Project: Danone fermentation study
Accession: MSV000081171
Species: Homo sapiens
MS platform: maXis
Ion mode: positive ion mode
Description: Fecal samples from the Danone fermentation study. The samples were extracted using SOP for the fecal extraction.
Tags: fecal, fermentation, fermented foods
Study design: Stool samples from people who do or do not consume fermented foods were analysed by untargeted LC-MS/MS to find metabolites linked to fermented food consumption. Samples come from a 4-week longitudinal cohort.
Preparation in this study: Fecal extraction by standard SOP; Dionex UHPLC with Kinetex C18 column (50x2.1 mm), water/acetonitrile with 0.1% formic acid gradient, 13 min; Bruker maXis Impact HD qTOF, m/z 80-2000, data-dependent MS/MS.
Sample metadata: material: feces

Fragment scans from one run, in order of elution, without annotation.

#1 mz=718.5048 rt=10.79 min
productMz:716.1529 | i:100
productMz:715.4818 | i:75
productMz:715.8194 | i:73
productMz:716.4867 | i:72
productMz:87.0437 | i:43
productMz:716.8006 | i:34
productMz:175.1337 | i:33
productMz:117.0887 | i:32
productMz:603.4180 | i:31
productMz:679.4585 | i:30
productMz:525.3475 | i:28
productMz:159.1356 | i:27
productMz:99.0822 | i:25
productMz:447.2950 | i:25
productMz:233.1820 | i:23
productMz:438.2911 | i:23
productMz:287.1852 | i:23
productMz:554.3856 | i:23

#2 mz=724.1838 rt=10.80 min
productMz:685.4395 | i:100
productMz:87.0418 | i:47
productMz:686.4421 | i:38
productMz:724.1796 | i:33
productMz:117.0896 | i:29
productMz:81.0298 | i:22
productMz:721.5133 | i:21
productMz:175.1347 | i:21
productMz:679.4650 | i:19
productMz:389.2484 | i:17
productMz:720.5396 | i:17
productMz:722.1799 | i:17
productMz:157.1240 | i:16
productMz:525.3598 | i:16
productMz:621.4245 | i:15
productMz:286.8635 | i:15
productMz:186.1268 | i:15
productMz:438.2932 | i:14

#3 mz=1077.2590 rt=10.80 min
productMz:1077.2549 | i:100
productMz:1075.7346 | i:77
productMz:1074.2572 | i:16
productMz:87.0432 | i:13
productMz:1073.7605 | i:11
productMz:1074.7659 | i:10
productMz:1075.2822 | i:6
productMz:1053.2104 | i:6
productMz:1073.2568 | i:6
productMz:853.5840 | i:4
productMz:1052.7432 | i:3
productMz:1054.2075 | i:3
productMz:469.3197 | i:3
productMz:187.0360 | i:3
productMz:1027.7150 | i:3
productMz:1053.7313 | i:3
productMz:737.4962 | i:2
productMz:1052.7047 | i:2

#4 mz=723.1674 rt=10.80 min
productMz:87.0425 | i:100
productMz:685.4398 | i:80
productMz:723.1747 | i:73
productMz:175.1299 | i:48
productMz:267.1761 | i:44
productMz:117.0900 | i:32
productMz:721.5082 | i:29
productMz:686.4440 | i:27
productMz:273.1896 | i:26
productMz:679.4686 | i:26
productMz:720.4852 | i:26
productMz:554.3672 | i:25
productMz:621.4263 | i:25
productMz:438.2852 | i:23
productMz:496.3327 | i:22
productMz:720.5718 | i:22
productMz:447.2972 | i:22
productMz:387.2321 | i:21

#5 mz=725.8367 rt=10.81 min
productMz:725.8353 | i:100
productMz:685.4382 | i:16
productMz:724.1867 | i:12
productMz:723.8448 | i:8
productMz:723.5059 | i:7
productMz:87.0430 | i:4
productMz:686.4451 | i:4
productMz:723.1699 | i:4
productMz:305.8717 | i:4
productMz:706.1452 | i:3
productMz:706.4834 | i:3
productMz:117.0920 | i:3
productMz:718.5166 | i:3
productMz:186.1254 | i:2
productMz:364.2565 | i:2
productMz:718.1816 | i:2
productMz:344.9064 | i:2
productMz:554.3759 | i:2

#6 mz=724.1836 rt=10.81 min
productMz:685.4361 | i:100
productMz:87.0429 | i:48
productMz:724.1913 | i:38
productMz:621.4193 | i:34
productMz:467.3099 | i:33
productMz:505.3312 | i:29
productMz:81.0310 | i:27
productMz:175.1312 | i:25
productMz:686.4401 | i:24
productMz:438.2946 | i:24
productMz:115.0737 | i:23
productMz:721.5127 | i:22
productMz:117.0920 | i:22
productMz:244.1672 | i:21
productMz:229.1463 | i:21
productMz:641.4365 | i:21
productMz:99.0809 | i:21
productMz:718.5185 | i:20

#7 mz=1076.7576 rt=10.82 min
productMz:1076.7531 | i:100
productMz:1074.7810 | i:15
productMz:1073.7556 | i:14
productMz:1074.2869 | i:12
productMz:1073.2567 | i:9
productMz:87.0419 | i:7
productMz:1074.1813 | i:6
productMz:679.4633 | i:4
productMz:203.1291 | i:3
productMz:795.5474 | i:3
productMz:911.6255 | i:3
productMz:1053.7195 | i:3
productMz:81.0288 | i:3
productMz:969.6674 | i:3
productMz:1053.2427 | i:3
productMz:563.3800 | i:3
productMz:115.0727 | i:2
productMz:204.1260 | i:2

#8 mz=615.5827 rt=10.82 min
productMz:615.5804 | i:100
productMz:612.4172 | i:16
productMz:612.9301 | i:7
productMz:613.4169 | i:6
productMz:337.1064 | i:6
productMz:573.3492 | i:6
productMz:613.9202 | i:4
productMz:141.9373 | i:4
productMz:613.5479 | i:4
productMz:348.0921 | i:3
productMz:291.0389 | i:3
productMz:597.7319 | i:3
productMz:613.3585 | i:3
productMz:242.2914 | i:3
productMz:613.2797 | i:3
productMz:612.7866 | i:3
productMz:174.0908 | i:3
productMz:263.0535 | i:3

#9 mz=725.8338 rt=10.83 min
productMz:725.8354 | i:100
productMz:723.8492 | i:10
productMz:685.4388 | i:10
productMz:724.1830 | i:9
productMz:686.4405 | i:6
productMz:723.1735 | i:4
productMz:723.4892 | i:4
productMz:87.0428 | i:3
productMz:273.1874 | i:3
productMz:117.0887 | i:3
productMz:563.3745 | i:3
productMz:722.5184 | i:3
productMz:175.1318 | i:3
productMz:325.2209 | i:2
productMz:99.0790 | i:2
productMz:244.1680 | i:2
productMz:305.8748 | i:2
productMz:186.1291 | i:2

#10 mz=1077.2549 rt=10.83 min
productMz:1077.2549 | i:100
productMz:1075.7339 | i:38
productMz:1075.2832 | i:14
productMz:1074.2633 | i:11
productMz:1074.7672 | i:9
productMz:1073.7549 | i:7
productMz:1052.7284 | i:5
productMz:737.5018 | i:3
productMz:233.1779 | i:3
productMz:911.6299 | i:3
productMz:1053.7227 | i:3
productMz:1073.2527 | i:3
productMz:679.4640 | i:2
productMz:1053.2135 | i:2
productMz:117.0881 | i:2
productMz:215.1461 | i:2
productMz:87.0408 | i:2
productMz:947.0824 | i:2

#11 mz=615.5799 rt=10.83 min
productMz:615.5802 | i:100
productMz:612.3863 | i:7
productMz:404.9189 | i:5
productMz:613.3490 | i:4
productMz:613.4077 | i:3
productMz:613.9258 | i:3
productMz:612.8968 | i:3
productMz:337.1137 | i:3
productMz:203.1252 | i:3
productMz:611.8996 | i:3
productMz:613.5415 | i:3
productMz:457.2964 | i:2
productMz:591.3051 | i:2
productMz:613.2300 | i:2
productMz:260.1523 | i:2
productMz:293.7035 | i:2
productMz:157.1263 | i:2
productMz:549.0457 | i:2

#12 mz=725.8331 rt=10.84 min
productMz:725.8338 | i:100
productMz:723.8467 | i:10
productMz:724.1818 | i:9
productMz:685.4371 | i:7
productMz:686.4401 | i:5
productMz:117.0910 | i:3
productMz:505.3363 | i:3
productMz:679.4540 | i:3
productMz:325.2170 | i:3
productMz:723.4959 | i:3
productMz:99.0796 | i:3
productMz:438.2864 | i:3
productMz:621.4163 | i:2
productMz:447.2964 | i:2
productMz:273.1847 | i:2
productMz:157.1203 | i:2
productMz:101.0948 | i:2
productMz:215.1475 | i:2

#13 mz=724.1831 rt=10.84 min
productMz:685.4384 | i:100
productMz:724.1826 | i:75
productMz:686.4361 | i:56
productMz:467.3117 | i:48
productMz:117.0898 | i:42
productMz:505.3368 | i:35
productMz:157.1223 | i:34
productMz:496.3349 | i:33
productMz:380.2445 | i:33
productMz:186.1241 | i:32
productMz:371.2447 | i:32
productMz:621.4173 | i:32
productMz:331.2210 | i:31
productMz:679.4537 | i:31
productMz:233.1732 | i:30
productMz:563.3747 | i:27
productMz:409.2687 | i:27
productMz:389.2552 | i:26

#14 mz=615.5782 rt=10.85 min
productMz:615.5814 | i:100
productMz:87.0443 | i:3
productMz:611.8800 | i:3
productMz:612.9182 | i:3
productMz:613.3383 | i:2
productMz:613.4164 | i:2
productMz:573.3564 | i:2
productMz:255.2241 | i:2
productMz:612.3746 | i:2
productMz:175.9431 | i:2
productMz:594.3652 | i:1
productMz:423.2935 | i:1
productMz:533.8121 | i:1
productMz:101.0704 | i:1
productMz:184.8860 | i:1
productMz:612.4268 | i:1
productMz:613.5522 | i:1
productMz:584.4037 | i:1

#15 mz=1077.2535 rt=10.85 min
productMz:1077.2557 | i:100
productMz:1075.7278 | i:23
productMz:1074.7797 | i:11
productMz:1075.2788 | i:7
productMz:1074.2731 | i:7
productMz:795.5474 | i:3
productMz:853.5746 | i:3
productMz:621.4183 | i:3
productMz:87.0448 | i:3
productMz:1073.7745 | i:2
productMz:679.4584 | i:2
productMz:389.2433 | i:2
productMz:1075.4941 | i:2
productMz:911.6396 | i:2
productMz:115.0718 | i:2
productMz:1073.7405 | i:2
productMz:117.0846 | i:2
productMz:1009.6959 | i:2

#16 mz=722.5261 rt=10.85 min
productMz:685.4398 | i:100
productMz:679.4598 | i:60
productMz:99.0784 | i:53
productMz:117.0900 | i:52
productMz:621.4254 | i:52
productMz:305.8725 | i:49
productMz:563.3764 | i:47
productMz:101.0951 | i:43
productMz:409.2677 | i:41
productMz:467.3059 | i:39
productMz:175.1313 | i:38
productMz:267.1775 | i:37
productMz:496.3313 | i:37
productMz:247.8309 | i:35
productMz:496.8278 | i:35
productMz:313.1988 | i:33
productMz:438.2894 | i:33
productMz:215.1485 | i:33

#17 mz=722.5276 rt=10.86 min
productMz:363.9107 | i:100
productMz:438.2873 | i:90
productMz:621.4211 | i:88
productMz:447.2971 | i:86
productMz:685.4379 | i:86
productMz:409.2660 | i:85
productMz:467.3044 | i:80
productMz:389.2516 | i:77
productMz:117.0897 | i:75
productMz:505.3379 | i:73
productMz:215.1446 | i:68
productMz:525.3472 | i:68
productMz:87.0429 | i:65
productMz:305.8725 | i:65
productMz:496.3340 | i:56
productMz:679.4529 | i:55
productMz:563.3774 | i:52
productMz:487.3317 | i:51

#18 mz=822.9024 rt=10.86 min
productMz:822.9069 | i:100
productMz:820.5753 | i:38
productMz:820.2346 | i:29
productMz:803.2195 | i:26
productMz:802.8853 | i:17
productMz:821.2454 | i:15
productMz:803.5667 | i:14
productMz:819.9075 | i:14
productMz:820.9200 | i:12
productMz:821.0547 | i:9
productMz:87.0422 | i:9
productMz:81.0298 | i:9
productMz:203.1263 | i:9
productMz:261.1744 | i:8
productMz:686.4607 | i:8
productMz:554.3668 | i:7
productMz:409.2595 | i:7
productMz:803.8910 | i:6

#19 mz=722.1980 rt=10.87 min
productMz:99.0792 | i:100
productMz:467.3079 | i:93
productMz:685.4341 | i:93
productMz:496.3288 | i:91
productMz:305.8721 | i:87
productMz:117.0894 | i:86
productMz:621.4166 | i:81
productMz:679.4663 | i:77
productMz:447.2928 | i:74
productMz:409.2670 | i:68
productMz:81.0299 | i:64
productMz:267.1781 | i:64
productMz:325.2150 | i:60
productMz:438.2882 | i:58
productMz:467.8150 | i:57
productMz:383.2610 | i:55
productMz:344.9008 | i:52
productMz:215.1445 | i:52

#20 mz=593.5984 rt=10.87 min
productMz:310.3105 | i:100
productMz:593.6010 | i:59
productMz:327.3370 | i:26
productMz:311.3058 | i:20
productMz:309.3286 | i:15
productMz:591.3865 | i:11
productMz:590.5602 | i:9
productMz:282.2863 | i:9
productMz:590.3993 | i:7
productMz:365.1396 | i:7
productMz:591.4909 | i:6
productMz:328.3237 | i:6
productMz:245.0563 | i:5
productMz:590.7409 | i:5
productMz:283.2608 | i:5
productMz:485.4679 | i:4
productMz:591.0743 | i:4
productMz:261.0374 | i:4

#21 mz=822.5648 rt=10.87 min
productMz:822.5681 | i:100
productMz:820.9078 | i:28
productMz:820.5831 | i:27
productMz:820.2328 | i:19
productMz:819.9033 | i:16
productMz:803.2204 | i:16
productMz:803.5566 | i:13
productMz:802.8823 | i:11
productMz:725.8189 | i:9
productMz:685.4347 | i:8
productMz:615.5714 | i:7
productMz:101.0947 | i:6
productMz:818.9250 | i:5
productMz:87.0430 | i:5
productMz:804.2075 | i:5
productMz:821.0474 | i:4
productMz:438.7826 | i:4
productMz:525.3396 | i:4

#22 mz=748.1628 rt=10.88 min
productMz:725.8326 | i:100
productMz:725.4968 | i:80
productMz:726.1719 | i:62
productMz:744.8425 | i:52
productMz:745.1599 | i:32
productMz:744.5068 | i:29
productMz:726.5005 | i:22
productMz:726.8391 | i:18
productMz:725.4314 | i:15
productMz:745.5007 | i:14
productMz:745.5483 | i:12
productMz:366.1497 | i:11
productMz:233.1740 | i:11
productMz:744.1666 | i:11
productMz:615.5737 | i:10
productMz:745.4247 | i:10
productMz:365.1393 | i:10
productMz:724.8274 | i:8

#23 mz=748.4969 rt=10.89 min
productMz:725.8351 | i:100
productMz:726.1633 | i:91
productMz:725.5003 | i:87
productMz:726.5037 | i:46
productMz:745.5187 | i:28
productMz:744.8441 | i:22
productMz:745.2061 | i:22
productMz:745.1732 | i:18
productMz:726.8214 | i:14
productMz:724.8165 | i:13
productMz:726.8780 | i:10
productMz:744.5066 | i:9
productMz:561.3738 | i:9
productMz:726.5977 | i:9
productMz:707.4961 | i:8
productMz:725.1606 | i:8
productMz:615.5594 | i:7
productMz:226.9491 | i:7

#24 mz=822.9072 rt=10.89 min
productMz:822.9030 | i:100
productMz:820.9240 | i:29
productMz:820.2355 | i:24
productMz:820.5647 | i:22
productMz:821.2640 | i:20
productMz:819.8984 | i:16
productMz:802.8852 | i:14
productMz:803.2198 | i:14
productMz:175.1346 | i:10
productMz:583.8854 | i:8
productMz:525.3482 | i:7
productMz:803.5512 | i:7
productMz:803.8882 | i:7
productMz:795.5521 | i:7
productMz:787.0363 | i:7
productMz:684.4615 | i:7
productMz:725.5087 | i:6
productMz:247.8308 | i:6

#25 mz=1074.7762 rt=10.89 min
productMz:1074.7834 | i:100
productMz:853.5894 | i:33
productMz:737.5073 | i:31
productMz:911.6318 | i:29
productMz:117.0893 | i:23
productMz:1054.2740 | i:21
productMz:679.4596 | i:20
productMz:680.4641 | i:19
productMz:854.5955 | i:18
productMz:795.5518 | i:17
productMz:738.5053 | i:17
productMz:1072.2947 | i:16
productMz:505.3307 | i:14
productMz:447.2965 | i:13
productMz:157.1013 | i:13
productMz:969.6862 | i:13
productMz:564.3902 | i:13
productMz:226.9497 | i:13

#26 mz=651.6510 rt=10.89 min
productMz:337.1036 | i:100
productMz:338.1068 | i:20
productMz:339.1093 | i:5
productMz:648.1056 | i:4
productMz:648.4562 | i:4

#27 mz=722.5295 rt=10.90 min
productMz:467.3091 | i:100
productMz:447.2925 | i:99
productMz:679.4575 | i:97
productMz:621.4183 | i:94
productMz:505.3334 | i:92
productMz:99.0787 | i:88
productMz:685.4371 | i:84
productMz:496.3289 | i:84
productMz:117.0889 | i:83
productMz:438.2883 | i:79
productMz:380.2416 | i:77
productMz:563.3785 | i:77
productMz:409.2648 | i:72
productMz:389.2522 | i:67
productMz:718.1729 | i:64
productMz:186.1225 | i:62
productMz:554.3657 | i:60
productMz:583.3914 | i:58

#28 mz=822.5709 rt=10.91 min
productMz:822.5691 | i:100
productMz:820.9156 | i:23
productMz:820.5791 | i:16
productMz:820.2369 | i:11
productMz:87.0426 | i:7
productMz:819.8994 | i:7
productMz:157.1225 | i:6
productMz:725.5039 | i:6
productMz:802.8779 | i:6
productMz:725.8435 | i:6
productMz:818.5735 | i:5
productMz:438.7867 | i:4
productMz:467.3090 | i:4
productMz:554.3710 | i:4
productMz:525.8497 | i:4
productMz:409.7688 | i:4
productMz:679.4546 | i:4
productMz:466.9962 | i:4

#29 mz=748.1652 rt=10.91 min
productMz:726.1660 | i:100
productMz:725.8348 | i:93
productMz:725.4977 | i:86
productMz:726.5042 | i:35
productMz:744.8356 | i:31
productMz:744.4970 | i:27
productMz:745.1699 | i:19
productMz:744.1544 | i:15
productMz:726.8297 | i:15
productMz:337.1044 | i:12
productMz:745.4933 | i:11
productMz:746.5464 | i:11
productMz:746.1702 | i:10
productMz:744.0690 | i:9
productMz:744.7821 | i:9
productMz:365.1328 | i:9
productMz:746.4973 | i:8
productMz:337.2330 | i:6

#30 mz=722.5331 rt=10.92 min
productMz:117.0899 | i:100
productMz:409.2687 | i:83
productMz:679.4579 | i:71
productMz:267.1758 | i:63
productMz:438.2901 | i:61
productMz:496.3327 | i:58
productMz:247.8303 | i:57
productMz:505.3361 | i:54
productMz:99.0791 | i:53
productMz:305.8718 | i:52
productMz:81.0303 | i:51
productMz:325.2131 | i:49
productMz:233.1731 | i:48
productMz:447.2993 | i:47
productMz:467.3080 | i:43
productMz:175.1305 | i:39
productMz:186.1236 | i:39
productMz:685.4326 | i:38
